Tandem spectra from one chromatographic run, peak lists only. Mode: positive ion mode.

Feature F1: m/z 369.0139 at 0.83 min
# LARGE (over 20%)
98.118 / 124.000 / 148.957 / 175.939 / 230.913 / 247.926 / 251.944 / 284.939 / 287.859 / 291.942 / 310.148 / 331.942 / 341.233 / 342.239

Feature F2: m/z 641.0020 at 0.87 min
# LARGE (over 20%)
330.920 / 414.828 / 428.850 / 445.844 / 455.988 / 463.443 / 490.286 / 491.828 / 494.755 / 512.791 / 540.013 / 588.759 / 602.027 / 617.993

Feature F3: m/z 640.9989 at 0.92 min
# LARGE (over 20%)
280.014 / 285.171 / 306.991 / 399.371 / 428.854 / 430.853 / 459.335 / 467.977 / 500.765 / 529.782 / 540.005 / 572.497 / 582.019 / 602.019

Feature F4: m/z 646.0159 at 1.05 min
# LARGE (over 20%)
644.012
# SMALL (up to 20%)
131.007 / 323.219 / 394.823 / 429.792 / 454.745 / 471.959 / 478.809 / 483.994 / 516.303 / 529.257 / 622.021 / 631.113 / 644.133

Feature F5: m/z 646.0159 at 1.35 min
# LARGE (over 20%)
644.008
# SMALL (up to 20%)
376.911 / 382.925 / 465.834 / 477.147 / 482.997 / 483.072 / 484.795 / 505.335 / 529.298 / 532.302 / 539.431 / 546.104 / 598.748

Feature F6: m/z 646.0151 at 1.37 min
# LARGE (over 20%)
644.011
# SMALL (up to 20%)
152.055 / 152.986 / 330.161 / 398.140 / 399.824 / 443.061 / 457.879 / 488.914 / 490.770 / 500.818 / 532.431 / 538.130 / 633.223

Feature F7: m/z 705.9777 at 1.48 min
# LARGE (over 20%)
644.009 / 645.006 / 705.987
# SMALL (up to 20%)
391.323 / 450.355 / 461.775 / 501.143 / 527.497 / 565.672 / 582.995 / 586.894 / 602.023 / 643.922 / 703.981

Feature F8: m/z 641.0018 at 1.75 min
# LARGE (over 20%)
392.850 / 425.948 / 429.809 / 430.860 / 443.789 / 447.836 / 464.895 / 468.356 / 472.141 / 522.023 / 522.855 / 544.378 / 602.027 / 622.039

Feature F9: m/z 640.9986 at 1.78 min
# LARGE (over 20%)
343.893 / 350.800 / 396.024 / 399.362 / 414.889 / 439.128 / 453.791 / 460.814 / 476.770 / 482.949 / 494.812 / 508.459 / 591.357 / 602.022

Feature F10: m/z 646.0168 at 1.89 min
# LARGE (over 20%)
644.006
# SMALL (up to 20%)
284.892 / 341.208 / 403.868 / 424.021 / 432.012 / 463.241 / 473.948 / 482.146 / 511.813 / 517.835 / 552.768 / 571.432 / 646.026

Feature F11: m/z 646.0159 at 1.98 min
# LARGE (over 20%)
644.013
# SMALL (up to 20%)
169.104 / 222.903 / 368.873 / 405.824 / 479.086 / 482.801 / 483.789 / 494.397 / 530.414 / 542.219 / 548.761 / 566.231 / 577.875

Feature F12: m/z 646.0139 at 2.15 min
# LARGE (over 20%)
644.012
# SMALL (up to 20%)
352.809 / 352.854 / 447.209 / 448.880 / 467.521 / 468.369 / 472.828 / 482.822 / 496.791 / 498.538 / 540.729 / 568.418 / 622.022

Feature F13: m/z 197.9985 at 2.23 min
# LARGE (over 20%)
84.963 / 120.953 / 138.961 / 139.958 / 140.958 / 156.970 / 174.978 / 176.980
# SMALL (up to 20%)
106.992 / 158.969 / 160.940 / 161.960 / 175.969 / 193.004

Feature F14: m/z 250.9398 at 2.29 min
# LARGE (over 20%)
198.929 / 216.941 / 234.950
# SMALL (up to 20%)
83.008 / 98.986 / 105.072 / 116.927 / 162.944 / 172.970 / 196.916 / 199.988 / 217.935 / 224.967 / 248.948

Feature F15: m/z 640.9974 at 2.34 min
# LARGE (over 20%)
274.931 / 387.876 / 390.992 / 406.818 / 432.062 / 457.819 / 469.436 / 491.360 / 511.786 / 514.939 / 521.990 / 540.022 / 602.023 / 620.026

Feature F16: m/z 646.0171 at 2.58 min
# LARGE (over 20%)
644.010
# SMALL (up to 20%)
288.298 / 388.845 / 429.294 / 437.904 / 454.554 / 478.129 / 524.757 / 524.811 / 534.157 / 540.844 / 547.285 / 562.754 / 570.790

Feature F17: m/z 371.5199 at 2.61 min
# LARGE (over 20%)
102.000 / 120.974 / 151.955 / 204.975 / 245.941 / 247.936 / 247.980 / 254.934 / 280.989 / 299.902 / 313.940 / 329.960 / 354.878 / 355.944

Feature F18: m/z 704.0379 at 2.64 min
# LARGE (over 20%)
644.012
# SMALL (up to 20%)
215.052 / 239.120 / 385.879 / 395.423 / 418.171 / 443.907 / 478.316 / 510.886 / 522.309 / 571.988 / 584.820 / 645.010 / 677.976

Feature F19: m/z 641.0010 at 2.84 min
# LARGE (over 20%)
287.947 / 321.937 / 329.985 / 406.477 / 410.843 / 428.849 / 439.466 / 440.988 / 443.333 / 464.878 / 488.799 / 490.960 / 602.021 / 603.028

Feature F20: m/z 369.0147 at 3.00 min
# LARGE (over 20%)
105.983 / 110.975 / 121.982 / 197.935 / 245.932 / 254.929 / 267.950 / 270.277 / 279.097 / 284.879 / 288.980 / 297.891 / 330.381 / 331.998

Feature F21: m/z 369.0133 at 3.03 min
# LARGE (over 20%)
203.983 / 212.922 / 246.867 / 247.937 / 268.924 / 270.970 / 287.917 / 288.943 / 291.941 / 294.890 / 314.904 / 335.365 / 335.973 / 353.957

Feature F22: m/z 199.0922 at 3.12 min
# LARGE (over 20%)
134.941 / 138.957 / 140.958 / 156.964 / 158.970 / 174.981 / 176.980
# SMALL (up to 20%)
96.938 / 107.048 / 120.953 / 150.956 / 155.965 / 159.976 / 194.904

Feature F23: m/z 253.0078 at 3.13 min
# LARGE (over 20%)
198.930 / 234.951
# SMALL (up to 20%)
88.030 / 99.987 / 118.028 / 156.973 / 195.913 / 200.938 / 216.939 / 230.936 / 231.919 / 233.929 / 236.946 / 248.936

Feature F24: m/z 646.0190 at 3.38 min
# LARGE (over 20%)
644.008
# SMALL (up to 20%)
93.984 / 203.053 / 317.919 / 339.839 / 381.864 / 480.083 / 497.399 / 551.773 / 558.443 / 563.792 / 566.221 / 567.783 / 646.018

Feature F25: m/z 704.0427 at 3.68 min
# LARGE (over 20%)
644.007 / 645.009 / 657.972
# SMALL (up to 20%)
121.086 / 138.029 / 325.109 / 408.830 / 482.189 / 510.371 / 559.764 / 569.846 / 598.354 / 608.771 / 622.035

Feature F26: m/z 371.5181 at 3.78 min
# LARGE (over 20%)
100.970 / 120.975 / 230.928 / 269.939 / 285.957 / 289.975 / 291.938 / 296.930 / 297.993 / 313.944 / 323.230 / 337.210 / 353.957 / 355.950

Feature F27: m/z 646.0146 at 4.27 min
# LARGE (over 20%)
644.010
# SMALL (up to 20%)
112.047 / 174.064 / 180.082 / 319.865 / 431.819 / 448.842 / 459.847 / 505.197 / 512.146 / 515.702 / 563.764 / 592.359 / 631.049

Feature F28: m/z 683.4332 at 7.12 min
# LARGE (over 20%)
683.433
# SMALL (up to 20%)
155.068 / 263.128 / 270.012 / 345.235 / 361.322 / 428.846 / 473.793 / 485.496 / 502.801 / 582.746 / 593.613 / 621.998 / 626.745

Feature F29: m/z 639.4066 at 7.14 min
# LARGE (over 20%)
639.405
# SMALL (up to 20%)
321.216 / 330.844 / 331.195 / 339.226 / 357.228 / 365.141 / 392.860 / 418.326 / 440.781 / 471.817 / 497.824 / 522.314 / 602.026

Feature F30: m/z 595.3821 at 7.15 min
# LARGE (over 20%)
595.381
# SMALL (up to 20%)
135.031 / 215.060 / 292.023 / 303.989 / 323.221 / 327.267 / 360.366 / 374.903 / 415.027 / 419.832 / 442.354 / 490.792 / 502.096

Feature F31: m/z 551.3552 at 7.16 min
# LARGE (over 20%)
551.355
# SMALL (up to 20%)
132.989 / 169.083 / 213.010 / 240.925 / 287.144 / 291.918 / 293.891 / 312.203 / 341.009 / 358.042 / 391.350 / 397.244 / 465.251

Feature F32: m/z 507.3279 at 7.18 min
# LARGE (over 20%)
507.326
# SMALL (up to 20%)
155.069 / 162.036 / 164.932 / 227.123 / 237.004 / 245.112 / 301.136 / 311.918 / 320.899 / 331.354 / 397.815 / 406.353 / 439.820

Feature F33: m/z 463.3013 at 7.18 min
# LARGE (over 20%)
393.201 / 463.302
# SMALL (up to 20%)
127.037 / 156.074 / 171.978 / 185.138 / 188.068 / 199.091 / 231.085 / 234.900 / 337.157 / 359.212 / 360.242 / 360.917

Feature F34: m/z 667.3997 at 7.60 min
# LARGE (over 20%)
667.404
# SMALL (up to 20%)
158.966 / 177.046 / 209.229 / 313.874 / 339.217 / 344.868 / 359.250 / 360.170 / 410.894 / 412.241 / 437.384 / 505.925 / 531.771

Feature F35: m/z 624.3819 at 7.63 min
# LARGE (over 20%)
622.030
# SMALL (up to 20%)
269.937 / 274.933 / 289.943 / 393.969 / 413.974 / 415.972 / 455.989 / 475.991 / 477.988 / 540.006 / 541.010 / 558.015 / 624.383

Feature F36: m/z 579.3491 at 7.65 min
# LARGE (over 20%)
579.351
# SMALL (up to 20%)
90.975 / 263.019 / 301.143 / 303.757 / 355.054 / 355.204 / 393.146 / 419.832 / 426.051 / 465.007 / 497.284 / 523.137 / 577.104

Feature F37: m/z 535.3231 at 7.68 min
# LARGE (over 20%)
532.387 / 535.322
# SMALL (up to 20%)
155.031 / 279.229 / 287.115 / 327.763 / 352.864 / 353.837 / 390.368 / 399.355 / 410.866 / 420.847 / 436.836 / 533.387

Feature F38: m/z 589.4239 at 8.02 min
# LARGE (over 20%)
589.430
# SMALL (up to 20%)
130.064 / 228.112 / 250.916 / 284.158 / 291.191 / 303.141 / 304.922 / 316.097 / 319.222 / 327.220 / 334.070 / 452.806 / 500.939

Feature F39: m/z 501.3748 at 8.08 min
# LARGE (over 20%)
501.374
# SMALL (up to 20%)
109.100 / 137.050 / 142.949 / 159.077 / 160.963 / 164.927 / 212.141 / 259.238 / 361.170 / 373.231 / 390.812 / 390.846 / 483.400

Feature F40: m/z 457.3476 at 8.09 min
# LARGE (over 20%)
457.349
# SMALL (up to 20%)
202.979 / 214.245 / 227.197 / 248.783 / 318.859 / 319.865 / 337.177 / 338.870 / 342.873 / 345.230 / 349.253 / 378.848 / 409.236

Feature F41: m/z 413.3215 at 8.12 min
# LARGE (over 20%)
413.324
# SMALL (up to 20%)
119.086 / 147.002 / 185.236 / 227.051 / 279.197 / 300.885 / 301.837 / 313.201 / 327.221 / 341.201 / 343.227 / 354.081 / 399.256

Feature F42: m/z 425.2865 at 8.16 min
# LARGE (over 20%)
425.285
# SMALL (up to 20%)
140.069 / 173.027 / 231.095 / 240.916 / 242.037 / 259.158 / 265.070 / 288.187 / 320.860 / 341.230 / 343.175 / 357.173 / 362.880

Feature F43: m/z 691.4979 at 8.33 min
# LARGE (over 20%)
691.501
# SMALL (up to 20%)
97.882 / 158.959 / 166.950 / 213.060 / 236.019 / 279.227 / 325.213 / 353.882 / 379.130 / 404.149 / 450.870 / 484.975 / 542.765

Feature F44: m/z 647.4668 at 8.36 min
# LARGE (over 20%)
301.212 / 647.469
# SMALL (up to 20%)
218.144 / 241.042 / 295.102 / 320.018 / 321.271 / 353.161 / 358.027 / 379.161 / 408.083 / 410.262 / 643.989 / 645.185

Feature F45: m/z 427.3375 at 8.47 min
# LARGE (over 20%)
427.338
# SMALL (up to 20%)
90.979 / 95.088 / 98.057 / 137.014 / 158.965 / 167.006 / 246.998 / 295.208 / 325.326 / 350.699 / 366.148 / 371.214 / 389.297

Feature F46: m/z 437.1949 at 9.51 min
# LARGE (over 20%)
137.936 / 149.016 / 156.087 / 184.887 / 214.246 / 238.068 / 241.043 / 243.074 / 247.980 / 251.026 / 270.337 / 299.114 / 383.252 / 437.196

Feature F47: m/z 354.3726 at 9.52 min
# LARGE (over 20%)
172.090 / 284.294 / 354.370
# SMALL (up to 20%)
102.090 / 108.050 / 108.085 / 111.002 / 119.084 / 197.119 / 285.291 / 286.300 / 295.136 / 340.158 / 352.358

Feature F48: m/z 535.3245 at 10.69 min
# LARGE (over 20%)
535.323
# SMALL (up to 20%)
155.027 / 158.963 / 162.997 / 163.905 / 203.062 / 233.006 / 255.061 / 279.320 / 301.216 / 355.193 / 398.256 / 400.206 / 532.395

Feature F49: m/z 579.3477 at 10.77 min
# LARGE (over 20%)
374.241 / 579.348
# SMALL (up to 20%)
82.947 / 135.079 / 174.994 / 191.000 / 206.889 / 233.078 / 315.207 / 327.223 / 385.159 / 395.163 / 458.122 / 577.264

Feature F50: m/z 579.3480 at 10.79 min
# LARGE (over 20%)
579.346
# SMALL (up to 20%)
90.976 / 146.999 / 204.068 / 206.949 / 206.990 / 224.098 / 252.872 / 294.109 / 327.227 / 343.220 / 488.317 / 534.355 / 577.436

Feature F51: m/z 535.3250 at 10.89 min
# LARGE (over 20%)
535.322
# SMALL (up to 20%)
158.964 / 162.993 / 184.976 / 221.002 / 225.108 / 230.984 / 319.801 / 325.213 / 393.229 / 402.878 / 518.197 / 533.315 / 533.523

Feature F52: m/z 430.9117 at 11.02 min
# LARGE (over 20%)
428.384 / 429.388
# SMALL (up to 20%)
90.977 / 156.953 / 158.964 / 161.028 / 213.010 / 225.009 / 226.950 / 233.804 / 251.026 / 295.129 / 327.241 / 429.313

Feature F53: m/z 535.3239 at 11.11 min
# LARGE (over 20%)
89.063 / 162.998 / 535.324
# SMALL (up to 20%)
110.037 / 174.994 / 227.030 / 231.104 / 272.016 / 298.926 / 301.212 / 311.287 / 337.824 / 379.817 / 383.833

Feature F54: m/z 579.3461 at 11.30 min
# LARGE (over 20%)
327.225 / 579.350
# SMALL (up to 20%)
158.969 / 180.958 / 193.005 / 205.123 / 216.061 / 241.048 / 255.054 / 315.192 / 343.219 / 373.232 / 375.169 / 577.322

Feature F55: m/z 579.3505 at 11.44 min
# LARGE (over 20%)
327.226 / 579.349
# SMALL (up to 20%)
139.078 / 178.996 / 198.837 / 255.068 / 266.935 / 299.200 / 328.233 / 339.210 / 344.252 / 359.266 / 373.240 / 533.231

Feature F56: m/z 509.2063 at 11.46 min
# LARGE (over 20%)
184.978 / 321.235 / 327.225 / 328.229 / 373.236 / 443.142
# SMALL (up to 20%)
90.977 / 206.987 / 230.995 / 247.092 / 336.805 / 372.247 / 373.076 / 376.183

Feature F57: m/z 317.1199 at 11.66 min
# LARGE (over 20%)
133.929 / 143.983 / 209.109 / 315.184 / 317.118
# SMALL (up to 20%)
106.063 / 212.118 / 217.153 / 223.141 / 229.153 / 231.001 / 235.852 / 262.140 / 315.136

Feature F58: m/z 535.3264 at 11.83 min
# LARGE (over 20%)
535.323
# SMALL (up to 20%)
111.113 / 155.029 / 162.996 / 181.047 / 184.895 / 189.010 / 199.034 / 226.946 / 260.090 / 299.163 / 301.206 / 387.800 / 419.137

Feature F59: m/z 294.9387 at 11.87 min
# LARGE (over 20%)
115.964 / 117.960
# SMALL (up to 20%)
57.926 / 116.968 / 119.957 / 123.116 / 133.973 / 135.967 / 158.964 / 229.962 / 231.954 / 249.962 / 252.241 / 254.280

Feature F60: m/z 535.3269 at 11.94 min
# LARGE (over 20%)
535.322
# SMALL (up to 20%)
134.996 / 147.917 / 154.131 / 162.996 / 178.005 / 195.004 / 230.985 / 231.050 / 231.098 / 333.003 / 423.155 / 496.841 / 533.393

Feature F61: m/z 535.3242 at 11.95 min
# LARGE (over 20%)
535.321
# SMALL (up to 20%)
105.070 / 140.043 / 153.991 / 155.035 / 162.997 / 176.008 / 261.102 / 277.108 / 301.215 / 331.113 / 353.169 / 397.011 / 399.098

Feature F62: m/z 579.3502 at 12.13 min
# LARGE (over 20%)
579.347
# SMALL (up to 20%)
90.975 / 158.963 / 163.015 / 164.002 / 206.990 / 305.097 / 327.226 / 328.231 / 360.002 / 371.253 / 437.176 / 526.240 / 576.420

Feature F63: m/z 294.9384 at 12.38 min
# LARGE (over 20%)
115.964 / 117.961 / 119.954
# SMALL (up to 20%)
90.977 / 107.048 / 116.972 / 130.955 / 133.975 / 158.965 / 160.963 / 172.098 / 183.114 / 206.186 / 229.961

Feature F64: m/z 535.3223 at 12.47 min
# LARGE (over 20%)
535.325
# SMALL (up to 20%)
90.978 / 135.002 / 159.971 / 161.019 / 163.003 / 178.967 / 183.150 / 193.038 / 302.173 / 353.244 / 359.790 / 399.209 / 462.657

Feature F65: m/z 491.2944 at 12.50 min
# LARGE (over 20%)
491.296
# SMALL (up to 20%)
111.040 / 124.088 / 125.940 / 158.966 / 213.132 / 224.914 / 254.050 / 282.161 / 301.102 / 425.362 / 443.166 / 488.172 / 489.290

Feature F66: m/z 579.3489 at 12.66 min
# LARGE (over 20%)
177.020 / 327.233 / 328.228 / 343.219 / 373.232 / 579.354
# SMALL (up to 20%)
134.056 / 159.197 / 249.069 / 354.979 / 383.171 / 384.090 / 409.208 / 453.201

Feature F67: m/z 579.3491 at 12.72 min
# LARGE (over 20%)
579.348
# SMALL (up to 20%)
199.067 / 201.089 / 241.038 / 245.056 / 264.895 / 327.223 / 329.237 / 373.218 / 437.197 / 445.062 / 509.146 / 515.102 / 577.225

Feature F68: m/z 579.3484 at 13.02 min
# LARGE (over 20%)
579.349
# SMALL (up to 20%)
107.967 / 147.907 / 178.993 / 206.989 / 241.036 / 315.143 / 327.231 / 340.969 / 343.223 / 377.171 / 390.082 / 391.209 / 398.168

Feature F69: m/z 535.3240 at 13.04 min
# LARGE (over 20%)
535.320
# SMALL (up to 20%)
135.003 / 159.037 / 162.998 / 195.064 / 245.084 / 250.992 / 279.120 / 301.137 / 301.207 / 302.214 / 327.244 / 331.206 / 429.159

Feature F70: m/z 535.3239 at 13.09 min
# LARGE (over 20%)
535.323
# SMALL (up to 20%)
95.088 / 158.966 / 160.014 / 163.001 / 226.955 / 236.041 / 272.127 / 281.152 / 284.054 / 301.207 / 337.090 / 401.136 / 532.285

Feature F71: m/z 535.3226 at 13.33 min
# LARGE (over 20%)
535.327
# SMALL (up to 20%)
84.926 / 90.977 / 153.008 / 159.037 / 162.995 / 170.997 / 174.992 / 203.070 / 231.019 / 315.143 / 321.075 / 372.230 / 410.198

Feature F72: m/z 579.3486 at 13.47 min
# LARGE (over 20%)
373.227 / 577.322 / 579.350
# SMALL (up to 20%)
206.992 / 224.062 / 255.062 / 262.932 / 288.004 / 307.183 / 343.238 / 345.196 / 532.881 / 536.020 / 552.357

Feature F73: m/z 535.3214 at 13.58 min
# LARGE (over 20%)
535.321
# SMALL (up to 20%)
111.006 / 199.055 / 203.058 / 217.082 / 221.042 / 249.906 / 255.052 / 298.155 / 312.947 / 314.183 / 365.220 / 374.995 / 413.088

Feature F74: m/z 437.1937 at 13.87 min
# LARGE (over 20%)
162.997 / 437.191
# SMALL (up to 20%)
101.076 / 118.974 / 171.036 / 185.012 / 219.018 / 228.897 / 247.925 / 255.062 / 301.075 / 327.230 / 329.007 / 435.322

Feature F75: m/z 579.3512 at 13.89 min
# LARGE (over 20%)
579.351
# SMALL (up to 20%)
95.084 / 156.988 / 177.009 / 187.001 / 202.026 / 202.170 / 229.081 / 255.075 / 328.224 / 343.209 / 373.226 / 374.239 / 461.806

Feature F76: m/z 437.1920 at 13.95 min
# LARGE (over 20%)
132.986 / 162.997 / 437.195
# SMALL (up to 20%)
90.983 / 164.004 / 167.037 / 170.989 / 183.061 / 198.996 / 213.091 / 223.019 / 255.058 / 277.217 / 345.015

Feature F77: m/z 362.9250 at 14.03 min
# LARGE (over 20%)
90.977 / 158.964 / 226.951
# SMALL (up to 20%)
90.954 / 91.053 / 91.984 / 112.110 / 173.087 / 268.059 / 317.281 / 360.144 / 360.210 / 360.264 / 361.143

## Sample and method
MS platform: maXis
Method: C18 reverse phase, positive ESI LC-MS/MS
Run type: blank
MassIVE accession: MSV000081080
